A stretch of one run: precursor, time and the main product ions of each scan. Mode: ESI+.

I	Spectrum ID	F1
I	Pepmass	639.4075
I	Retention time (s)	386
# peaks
133.087;100
636.466;33
371.206;33
177.116;30
353.195;30
89.065;29
153.141;29
165.093;29
271.270;28
315.299;28
324.300;28
295.211;28
427.366;28
109.100;27
267.138;27
587.448;27
173.093;27
457.354;26
637.356;26
309.145;26
359.314;25
460.277;25
$$$$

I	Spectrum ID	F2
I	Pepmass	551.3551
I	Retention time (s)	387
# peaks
551.353;100
549.422;5
306.248;4
371.236;4
466.256;3
549.341;3
429.237;3
89.058;3
548.335;3
465.246;3
183.097;2
505.339;2
549.198;2
265.179;2
240.235;2
410.231;2
227.128;2
113.134;2
342.246;2
170.081;2
244.082;2
327.165;2
$$$$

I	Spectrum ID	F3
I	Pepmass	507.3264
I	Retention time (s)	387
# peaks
507.329;100
89.056;4
133.087;4
177.113;4
505.372;3
221.127;2
373.204;2
147.073;2
112.115;2
333.169;2
443.341;2
97.106;2
131.067;2
342.304;2
175.092;2
277.006;2
85.106;2
381.204;2
421.208;2
487.348;2
410.196;2
287.146;2
$$$$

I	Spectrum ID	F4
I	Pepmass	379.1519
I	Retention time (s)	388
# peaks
379.147;100
377.306;21
357.115;14
248.106;13
163.046;13
273.187;12
177.085;12
244.213;12
279.193;12
75.914;11
377.228;11
155.112;10
151.144;9
377.205;9
359.284;9
205.163;8
261.096;8
308.222;8
310.102;8
269.211;8
133.091;7
377.181;7
$$$$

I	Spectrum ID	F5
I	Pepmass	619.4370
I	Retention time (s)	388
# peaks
619.436;100
617.430;13
319.224;9
320.214;4
617.296;1
291.229;1
321.207;1
315.265;1
617.704;1
321.235;1
412.328;1
337.102;1
89.051;1
302.164;1
319.132;1
581.308;1
276.071;1
547.339;1
277.155;1
459.206;1
185.126;1
227.906;1
$$$$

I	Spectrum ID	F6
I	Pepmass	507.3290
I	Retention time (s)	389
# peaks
507.329;100
133.085;40
327.206;25
89.064;23
177.115;19
315.285;17
177.094;13
505.330;11
114.133;11
194.101;10
289.153;9
271.255;9
348.072;8
411.297;8
189.107;8
188.102;8
221.137;8
261.137;8
337.064;8
185.142;8
283.169;8
474.359;8
$$$$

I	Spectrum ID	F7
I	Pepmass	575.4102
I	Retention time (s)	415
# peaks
575.414;100
397.347;55
398.349;12
415.354;4
337.105;3
$$$$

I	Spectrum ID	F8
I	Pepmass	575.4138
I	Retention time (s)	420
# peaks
575.411;100
365.136;16
337.100;16
366.136;8
89.056;4
572.441;4
93.064;4
573.384;4
338.101;4
365.210;4
573.425;4
184.081;3
277.145;3
267.139;3
411.360;3
171.115;3
189.163;3
572.384;3
223.143;3
321.161;3
326.245;3
530.365;3
$$$$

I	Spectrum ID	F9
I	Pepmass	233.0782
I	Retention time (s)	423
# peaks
233.078;100
112.921;2
$$$$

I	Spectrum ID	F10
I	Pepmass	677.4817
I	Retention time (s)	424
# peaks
365.134;100
677.477;53
337.105;38
366.137;13
338.109;5
$$$$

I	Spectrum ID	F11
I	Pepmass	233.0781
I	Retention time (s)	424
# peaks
233.077;100
178.967;5
$$$$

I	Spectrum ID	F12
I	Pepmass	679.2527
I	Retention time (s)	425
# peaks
365.134;100
337.103;61
366.136;22
677.478;18
338.101;15
677.381;4
$$$$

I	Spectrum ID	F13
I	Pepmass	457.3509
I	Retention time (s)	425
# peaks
457.346;100
455.269;6
83.087;5
215.083;5
313.291;4
455.327;4
105.073;4
203.172;4
299.003;4
327.152;4
442.313;4
269.224;4
441.239;4
137.120;3
437.319;3
107.088;3
237.217;3
439.345;3
227.146;3
314.259;3
224.141;3
390.482;3
$$$$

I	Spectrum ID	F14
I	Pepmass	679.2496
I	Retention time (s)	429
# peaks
365.138;100
337.103;44
677.481;29
366.141;20
338.111;8
367.141;7
677.395;6
$$$$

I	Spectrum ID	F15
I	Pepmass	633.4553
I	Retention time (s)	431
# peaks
633.460;100
301.150;13
268.175;12
423.359;11
281.258;10
177.169;10
185.192;10
105.014;10
365.138;9
280.103;9
193.088;9
331.265;9
261.170;8
372.300;8
111.121;8
363.308;8
337.111;8
233.082;8
369.300;7
509.340;7
177.102;7
375.105;7
$$$$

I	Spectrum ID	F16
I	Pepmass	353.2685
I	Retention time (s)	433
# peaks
353.273;100
332.321;49
151.152;40
261.224;39
135.120;34
331.306;34
305.276;29
243.215;28
317.177;25
329.280;25
263.208;25
311.185;21
351.164;20
153.113;19
237.026;19
337.254;19
332.275;17
264.828;11
$$$$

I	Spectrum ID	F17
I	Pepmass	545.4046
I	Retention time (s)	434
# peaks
545.402;100
337.098;57
338.101;24
221.139;10
291.123;10
543.372;10
500.332;9
347.285;9
542.406;9
167.107;9
187.150;9
267.125;9
417.192;8
245.068;8
117.098;7
121.889;7
335.209;7
235.048;7
263.095;7
193.114;7
319.213;7
175.136;7
$$$$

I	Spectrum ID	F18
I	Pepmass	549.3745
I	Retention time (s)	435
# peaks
549.375;100
337.109;23
547.382;10
546.406;10
338.096;7
547.443;6
260.125;5
473.212;5
547.310;5
278.171;5
289.032;5
381.179;4
269.068;4
255.316;4
330.153;4
517.298;4
250.118;4
261.048;4
97.059;4
416.778;4
332.145;4
346.099;4
$$$$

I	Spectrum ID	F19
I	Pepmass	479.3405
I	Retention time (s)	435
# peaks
479.345;100
207.080;76
207.107;45
283.149;40
477.334;38
423.194;36
113.090;35
413.368;35
208.089;34
405.447;33
82.935;30
123.080;28
384.187;27
209.078;26
261.127;26
125.137;26
311.051;26
463.321;26
356.319;25
246.164;25
265.177;25
133.103;24
$$$$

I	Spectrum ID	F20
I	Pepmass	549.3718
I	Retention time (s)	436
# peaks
337.104;100
547.348;27
338.086;17
547.302;16
376.249;15
338.117;14
119.086;12
225.021;12
477.309;12
309.130;11
339.306;11
340.831;10
547.434;10
163.070;10
101.063;10
419.292;10
277.169;9
207.096;9
264.139;9
315.181;9
337.023;9
293.208;9
$$$$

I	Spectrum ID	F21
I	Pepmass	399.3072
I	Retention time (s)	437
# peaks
399.302;100
397.212;11
382.312;9
213.154;8
293.295;8
397.309;8
157.114;7
311.281;7
219.138;7
397.367;7
181.106;7
179.000;6
149.136;6
172.105;6
177.164;6
329.109;5
357.136;5
225.141;5
311.307;5
379.342;5
397.279;4
175.147;4
$$$$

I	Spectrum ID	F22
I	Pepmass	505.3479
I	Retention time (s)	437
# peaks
505.347;100
503.326;8
502.396;5
223.140;5
246.150;4
465.305;4
485.250;4
107.090;4
83.087;4
133.101;3
189.161;3
483.226;3
241.050;3
486.330;3
261.213;3
363.254;3
472.301;3
489.385;3
101.059;3
281.219;3
460.267;3
262.105;3
$$$$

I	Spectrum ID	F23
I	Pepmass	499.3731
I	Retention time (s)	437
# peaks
499.373;100
497.363;20
497.342;18
496.273;12
496.242;10
389.167;10
231.212;9
119.083;8
247.090;8
212.136;8
187.135;8
242.209;8
497.274;7
496.200;7
243.219;7
435.370;7
316.182;7
345.119;7
457.329;7
480.760;6
485.162;6
365.260;6
$$$$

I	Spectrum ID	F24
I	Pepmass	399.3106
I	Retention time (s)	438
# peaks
295.259;100
381.342;96
311.294;95
163.160;93
338.209;93
379.297;86
325.172;84
227.205;82
256.183;78
159.129;69
203.177;66
243.213;66
397.341;65
290.305;63
178.155;61
239.128;58
175.148;55
262.158;54
154.056;51
237.157;51
380.334;47
359.154;43
$$$$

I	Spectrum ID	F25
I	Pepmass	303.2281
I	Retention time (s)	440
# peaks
303.226;100
97.104;14
284.052;13
261.142;11
207.131;10
211.208;6
$$$$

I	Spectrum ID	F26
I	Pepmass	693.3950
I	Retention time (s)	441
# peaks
337.105;100
338.109;35
411.220;20
691.414;13
184.074;12
383.110;11
528.426;11
528.346;10
691.521;10
355.187;9
135.068;8
227.126;8
211.084;8
691.458;8
677.414;7
355.278;7
213.047;7
543.207;7
187.187;7
379.132;7
419.214;7
111.073;7
$$$$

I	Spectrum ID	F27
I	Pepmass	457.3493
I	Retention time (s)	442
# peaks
457.345;100
439.330;7
238.044;5
175.144;4
455.320;4
159.130;4
288.252;4
118.053;4
271.161;4
118.084;4
335.261;3
455.413;3
216.147;3
231.208;3
299.205;3
133.067;3
333.284;3
149.060;3
287.237;3
348.338;3
165.115;3
233.094;3
$$$$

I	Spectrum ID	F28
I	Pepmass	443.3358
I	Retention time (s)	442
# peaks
443.333;100
185.125;18
417.322;14
175.096;12
179.073;12
427.316;12
343.293;11
389.157;11
167.141;10
184.123;9
123.116;9
425.366;9
220.088;8
172.143;8
265.126;8
441.305;8
85.104;8
405.340;8
259.168;7
163.153;7
271.129;7
146.985;7
$$$$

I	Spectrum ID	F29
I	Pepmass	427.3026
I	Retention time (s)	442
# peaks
427.299;100
171.117;13
307.255;13
296.235;12
410.334;12
289.202;11
400.353;11
165.128;10
259.179;10
241.019;10
175.098;10
297.129;10
253.168;9
315.111;9
408.313;9
137.057;9
291.254;9
329.244;9
185.109;9
223.164;9
175.115;8
119.083;8
$$$$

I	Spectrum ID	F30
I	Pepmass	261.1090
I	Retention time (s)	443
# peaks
261.109;100
163.133;8
245.227;7
91.051;6
123.113;6
259.006;5
206.003;2
$$$$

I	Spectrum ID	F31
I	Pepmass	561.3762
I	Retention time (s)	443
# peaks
561.371;100
267.157;80
249.148;56
207.135;49
335.219;36
165.083;29
251.118;26
559.358;20
279.223;19
252.134;19
233.176;18
269.165;15
183.087;14
559.433;14
337.209;13
207.109;12
501.365;12
228.118;12
267.108;12
523.260;12
482.247;11
121.077;11
$$$$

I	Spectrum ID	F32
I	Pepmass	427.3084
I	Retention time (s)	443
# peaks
425.270;100
425.352;77
425.230;74
191.107;65
326.240;64
177.162;62
211.115;55
267.153;55
285.168;54
256.215;53
169.028;52
391.304;51
255.136;48
371.122;48
409.327;48
125.064;47
331.262;47
353.271;47
173.098;45
188.163;44
183.136;42
263.226;41
$$$$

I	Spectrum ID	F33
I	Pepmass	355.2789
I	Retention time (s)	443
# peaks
355.282;100
339.286;25
175.075;11
288.184;11
331.297;11
265.246;11
226.218;10
147.047;10
109.101;9
331.273;9
121.067;9
305.180;9
353.273;9
168.994;8
245.228;8
101.044;7
197.163;7
320.817;7
337.315;7
349.949;6
333.295;6
295.051;6
$$$$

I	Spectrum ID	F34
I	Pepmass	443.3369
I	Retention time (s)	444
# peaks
443.332;100
233.071;18
159.105;16
441.379;15
425.359;14
133.099;14
441.296;14
155.078;12
193.153;12
183.136;11
166.062;11
345.196;10
201.166;10
386.368;10
123.115;10
223.023;10
169.122;9
385.338;9
427.268;9
429.908;9
199.201;9
303.229;9
$$$$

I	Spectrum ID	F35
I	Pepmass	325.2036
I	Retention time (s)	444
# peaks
190.172;100
154.157;98
263.229;94
307.189;84
175.115;79
177.159;64
241.195;61
290.284;58
273.188;55
139.146;52
291.193;33
295.169;27
$$$$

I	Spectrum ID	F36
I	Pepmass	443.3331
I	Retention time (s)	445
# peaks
443.328;100
441.299;24
83.084;19
441.264;18
113.073;17
389.251;16
177.030;16
427.315;16
179.060;16
190.163;15
401.237;14
143.070;14
123.101;14
243.210;14
345.179;14
217.143;14
106.068;13
339.226;13
169.079;12
441.394;12
312.290;12
257.190;12
$$$$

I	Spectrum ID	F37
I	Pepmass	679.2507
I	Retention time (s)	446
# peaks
365.134;100
337.103;48
338.111;19
366.137;16
366.098;9
$$$$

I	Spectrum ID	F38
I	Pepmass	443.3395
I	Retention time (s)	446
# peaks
425.342;100
315.268;69
425.397;69
441.327;67
135.115;64
233.073;58
423.316;47
190.088;46
192.156;46
132.108;45
356.768;45
187.150;45
343.186;44
121.101;41
257.219;40
189.134;39
206.158;39
217.192;39
97.098;38
184.129;38
343.295;38
441.256;38
$$$$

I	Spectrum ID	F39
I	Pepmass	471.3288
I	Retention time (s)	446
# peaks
154.120;100
439.356;92
414.838;91
281.243;89
371.202;89
409.366;89
218.024;88
309.280;88
180.071;87
233.073;87
429.378;84
251.192;83
183.123;72
232.144;71
328.235;69
175.108;68
220.091;68
347.263;67
380.365;67
313.170;65
453.358;61
170.095;59
$$$$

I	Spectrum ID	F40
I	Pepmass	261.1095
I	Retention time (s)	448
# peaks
133.095;100
$$$$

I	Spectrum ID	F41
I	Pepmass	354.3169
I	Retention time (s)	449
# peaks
354.319;100
313.301;49
185.155;47
352.220;41
191.180;39
307.308;38
209.192;36
93.052;34
331.294;34
308.294;33
289.236;32
169.038;31
310.132;24
119.054;13
349.284;11
$$$$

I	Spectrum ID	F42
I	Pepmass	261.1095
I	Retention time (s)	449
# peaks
237.050;100
$$$$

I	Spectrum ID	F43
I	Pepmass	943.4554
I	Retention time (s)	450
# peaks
601.311;100
602.316;35
315.099;13
601.214;11
527.235;8
315.076;7
528.259;5
179.060;5
259.029;5
546.246;5
603.261;4
316.101;4
$$$$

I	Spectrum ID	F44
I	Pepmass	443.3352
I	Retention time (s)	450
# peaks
443.333;100
441.315;25
299.254;20
259.022;19
441.370;19
201.180;16
109.096;10
123.116;10
343.296;10
255.211;10
379.335;10
158.102;9
175.131;9
217.195;9
147.119;9
149.119;8
278.259;8
115.081;8
282.255;8
314.042;8
173.135;7
395.681;7
$$$$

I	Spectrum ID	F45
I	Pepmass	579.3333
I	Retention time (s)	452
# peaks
577.388;100
262.998;95
263.999;43
357.260;42
505.256;40
449.197;31
396.463;27
576.430;26
182.102;26
265.077;25
534.238;24
198.994;24
195.109;23
341.150;23
499.210;23
183.086;22
383.373;22
325.266;22
299.147;21
187.122;21
366.140;21
352.272;19
$$$$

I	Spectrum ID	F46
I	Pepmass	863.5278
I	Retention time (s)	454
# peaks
863.524;100
337.104;5
273.216;4
273.231;4
860.507;4
123.079;4
351.865;4
860.541;4
549.313;3
432.290;3
461.411;3
282.233;3
117.089;3
534.548;3
275.091;3
423.355;3
261.182;3
861.495;3
239.147;3
415.259;3
475.386;3
143.113;3
$$$$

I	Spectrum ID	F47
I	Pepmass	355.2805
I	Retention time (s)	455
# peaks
313.293;100
349.314;68
331.306;56
353.244;55
173.115;52
90.035;50
301.277;49
339.282;47
302.290;45
105.040;39
137.135;39
90.049;37
131.972;37
221.868;36
97.104;36
165.130;36
320.310;36
321.323;36
353.316;36
211.097;33
161.086;32
295.277;32
$$$$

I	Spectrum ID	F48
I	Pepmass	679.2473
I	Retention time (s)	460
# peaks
365.135;100
337.104;36
366.141;19
309.270;6
366.099;5
$$$$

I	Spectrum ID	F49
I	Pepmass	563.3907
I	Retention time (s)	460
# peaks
207.135;100
267.159;44
298.141;37
251.117;27
249.142;20
281.133;20
400.353;20
265.150;19
208.090;17
561.128;14
266.147;13
165.076;13
124.044;12
164.984;12
350.355;12
217.133;11
337.158;11
515.362;11
208.137;11
141.048;11
235.095;10
221.122;9
$$$$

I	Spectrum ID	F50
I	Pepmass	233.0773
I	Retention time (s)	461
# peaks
233.079;100
181.675;2
$$$$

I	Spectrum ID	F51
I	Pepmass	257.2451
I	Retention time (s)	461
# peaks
257.243;100
191.172;11
117.078;9
116.081;9
201.178;8
131.113;7
201.156;7
218.928;6
242.177;4
$$$$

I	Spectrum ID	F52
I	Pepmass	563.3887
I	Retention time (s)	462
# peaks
207.136;100
251.120;54
267.154;52
298.142;45
165.087;41
249.148;33
411.368;28
266.149;22
299.136;19
281.185;17
208.105;17
561.351;16
217.144;16
266.102;16
395.241;16
561.389;15
207.092;14
208.146;14
281.135;13
265.253;13
213.070;10
543.408;10
$$$$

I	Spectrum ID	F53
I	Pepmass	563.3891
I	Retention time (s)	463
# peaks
207.137;100
563.391;68
251.125;47
298.138;38
265.254;33
267.161;27
283.266;27
207.097;26
247.241;19
267.125;17
266.150;16
165.085;15
561.380;13
409.259;12
208.133;11
561.414;9
113.092;9
363.155;9
252.132;9
208.101;8
209.163;8
124.046;8
$$$$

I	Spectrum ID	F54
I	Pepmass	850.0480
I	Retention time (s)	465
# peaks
808.009;100
850.044;24
808.993;12
675.996;11
808.919;8
809.042;7
807.840;7
693.991;6
283.188;6
809.991;6
232.936;6
807.819;6
248.922;5
696.017;5
383.116;5
579.379;4
360.931;4
471.967;4
667.895;4
$$$$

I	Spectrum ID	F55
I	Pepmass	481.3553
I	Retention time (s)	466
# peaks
479.311;100
479.341;60
442.321;49
168.132;49
197.119;46
107.084;43
128.058;40
228.134;40
313.280;37
167.078;35
180.971;34
127.080;33
155.051;33
169.145;32
162.057;31
186.146;31
203.103;31
425.303;31
166.124;30
239.130;29
389.308;29
161.088;28
$$$$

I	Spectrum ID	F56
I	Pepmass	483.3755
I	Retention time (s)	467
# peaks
483.371;100
481.356;42
481.311;14
227.128;5
227.109;5
107.089;4
130.047;4
102.051;4
177.061;4
378.287;4
285.100;4
143.105;4
203.129;4
328.239;4
188.115;3
106.033;3
109.092;3
219.150;3
327.259;3
205.153;3
264.228;3
368.255;3
$$$$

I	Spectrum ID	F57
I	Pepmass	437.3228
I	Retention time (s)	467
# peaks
437.319;100
311.279;33
95.071;26
312.258;25
163.135;20
399.280;19
401.301;19
235.120;19
335.273;17
272.200;16
282.218;16
215.181;15
279.241;15
435.289;15
435.249;15
155.045;14
133.081;14
216.982;14
356.284;14
283.236;13
249.202;12
183.026;12
$$$$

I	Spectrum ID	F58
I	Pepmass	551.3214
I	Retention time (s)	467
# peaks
551.323;100
549.471;14
495.241;11
210.137;10
251.121;10
283.174;10
189.168;10
266.073;10
382.232;10
471.151;10
269.224;9
282.215;9
133.076;9
351.178;9
535.536;9
477.177;9
328.230;8
109.073;8
355.244;8
142.051;8
233.161;8
477.223;8
$$$$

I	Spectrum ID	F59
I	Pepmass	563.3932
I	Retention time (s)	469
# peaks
207.133;100
251.118;68
207.105;52
298.131;50
249.143;40
563.388;32
265.253;25
121.097;20
283.268;17
157.125;16
267.154;14
561.365;14
483.355;13
123.123;13
561.445;12
208.111;12
277.202;12
124.053;12
165.085;12
97.100;11
284.257;11
95.088;11
$$$$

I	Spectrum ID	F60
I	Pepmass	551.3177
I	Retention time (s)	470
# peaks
551.322;100
549.299;27
549.378;18
265.265;18
266.254;12
495.263;12
289.262;10
121.043;9
121.098;9
517.503;9
211.107;9
472.260;8
549.439;8
235.154;8
247.136;8
367.247;8
252.131;8
291.190;8
355.291;7
533.376;7
338.097;7
355.317;7
$$$$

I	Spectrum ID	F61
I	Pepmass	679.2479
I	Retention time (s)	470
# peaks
365.132;100
337.105;46
366.137;34
366.080;6
335.236;5
367.144;5
425.212;5
365.042;4
338.117;4
95.082;4
306.283;4
$$$$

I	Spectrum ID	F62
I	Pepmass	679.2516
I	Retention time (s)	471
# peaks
365.134;100
337.103;68
366.136;19
677.490;9
338.104;9
366.082;8
337.051;8
676.446;7
351.206;5
367.163;5
346.250;5
643.452;5
277.074;5
215.131;4
363.180;4
403.361;4
511.342;4
677.424;4
$$$$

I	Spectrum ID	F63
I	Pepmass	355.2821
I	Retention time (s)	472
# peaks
355.277;100
331.302;35
222.039;16
95.015;13
95.054;13
283.269;13
159.122;13
313.273;12
337.313;12
209.233;11
331.261;10
259.239;10
337.331;10
254.114;10
125.099;9
211.212;8
353.288;8
321.782;5
252.833;4
337.785;4
239.265;3
$$$$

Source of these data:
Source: Homo sapiens
Acquired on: maXis
Preparation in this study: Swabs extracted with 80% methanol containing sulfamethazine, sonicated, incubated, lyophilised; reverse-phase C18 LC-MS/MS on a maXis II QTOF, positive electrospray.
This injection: treatment: decomposition of donor body outdoors; material: skin swab; method: reverse phase C18, positive ESI, maXis II; extract: 80% methanol; clinical group: deceased
Project: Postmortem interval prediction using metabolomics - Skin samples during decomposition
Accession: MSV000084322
